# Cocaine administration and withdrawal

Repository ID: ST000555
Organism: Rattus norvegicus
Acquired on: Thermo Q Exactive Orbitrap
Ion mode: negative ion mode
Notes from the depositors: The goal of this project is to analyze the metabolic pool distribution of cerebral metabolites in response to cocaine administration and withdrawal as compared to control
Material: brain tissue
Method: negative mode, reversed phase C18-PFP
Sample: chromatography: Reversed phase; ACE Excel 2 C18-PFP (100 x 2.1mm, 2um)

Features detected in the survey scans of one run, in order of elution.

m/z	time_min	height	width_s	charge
412.2	0.74	7.3e3	3	-
542.2	0.74	6.9e3	3	-
908.2	0.74	6.1e3	3	-
794.2	0.74	5.7e3	3	-
867.9	0.74	5.5e3	3	-
478.1	0.74	5.4e3	2	-
444.0	0.75	3.5e4	4	1
281.0	0.75	2.7e4	3	-
617.9	0.75	2.2e4	2	-
456.0	0.75	1.8e4	2	1
611.3	0.75	1.7e4	2	-
697.1	0.75	1.4e4	2	-
423.2	0.75	1.4e4	2	-
992.2	0.75	1.4e4	2	-
516.2	0.75	1.3e4	4	-
207.3	0.75	1.1e4	2	-
180.1	0.75	1.1e4	4	-
626.2	0.75	7.8e3	2	-
211.1	0.75	6.7e3	2	-
903.1	0.75	6.1e3	3	-
974.7	0.75	5.4e3	4	-
207.9	0.76	2.6e4	3	1
354.2	0.76	2.4e4	2	-
387.0	0.76	1.6e4	3	-
283.2	0.76	9.3e3	4	-
313.1	0.76	8.0e3	4	-
350.1	0.76	7.2e3	2	-
100.1	0.76	6.8e3	3	-
291.1	0.76	5.9e3	2	-
362.1	0.77	2.6e4	2	1
844.9	0.77	1.7e4	2	-
605.2	0.77	8.5e3	6	-
366.1	0.77	8.4e3	5	-
219.4	0.77	8.3e3	2	-
220.1	0.77	7.6e3	2	-
465.2	0.77	7.3e3	2	-
215.2	0.77	6.2e3	5	-
606.0	0.77	2.7e4	2	-
484.9	0.77	1.5e4	3	1
159.1	0.77	1.4e4	2	-
732.1	0.77	7.1e3	2	-
380.2	0.77	6.6e3	2	-
174.1	0.78	3.4e4	4	1
225.1	0.78	2.5e4	3	1
233.2	0.79	1.9e4	3	-
216.1	0.79	6.6e3	4	-
139.1	0.79	6.1e3	4	-
144.1	0.80	2.5e4	2	-
372.1	0.80	1.3e4	3	-
188.1	0.80	1.2e4	4	-
367.1	0.80	1.1e4	5	-
242.1	0.80	8.4e3	4	-
648.1	0.80	8.0e3	2	1
538.2	0.80	7.5e3	5	-
251.2	0.80	2.3e4	2	-
414.0	0.80	1.9e4	2	1
278.2	0.80	1.9e4	2	1
705.9	0.80	1.1e4	2	-
196.1	0.80	1.1e4	2	-
274.2	0.80	1.1e4	2	-
527.0	0.80	1.0e4	3	-
528.0	0.80	9.8e3	2	-
529.1	0.80	9.2e3	2	-
531.2	0.80	8.0e3	2	-
495.4	0.80	7.1e3	1	-
530.1	0.80	6.5e3	2	-
464.3	0.80	6.0e3	3	-
275.1	0.80	5.8e3	2	-
532.0	0.80	5.7e3	2	-
769.0	0.80	5.5e3	2	-
767.0	0.80	5.4e3	3	-
365.1	0.81	2.1e4	5	-
441.0	0.81	1.8e4	2	1
351.1	0.81	1.6e4	2	1
506.2	0.81	1.4e4	4	-
239.1	0.81	1.2e4	3	-
187.1	0.81	1.2e4	4	-
299.1	0.81	1.1e4	3	1
305.1	0.81	1.0e4	3	1
259.2	0.81	1.0e4	2	1
217.1	0.81	1.0e4	2	-
407.4	0.81	8.3e3	4	-
469.3	0.81	7.0e3	4	-
267.1	0.81	6.9e3	3	1
470.1	0.81	6.6e3	2	-
518.0	0.81	5.6e3	3	1
757.9	0.81	5.5e3	3	-
756.6	0.82	2.0e4	2	-
181.1	0.82	8.2e3	5	-
240.2	0.82	5.9e3	3	-
546.1	0.82	5.4e3	2	-
335.2	0.83	1.8e4	3	1
602.2	0.83	5.5e3	4	-
256.2	0.83	3.0e4	3	1
658.1	0.83	1.8e4	6	1
771.1	0.83	1.8e4	3	1
425.0	0.83	1.6e4	3	-
132.1	0.83	9.2e3	3	-
201.1	0.83	8.0e3	3	-
396.1	0.83	7.3e3	2	1
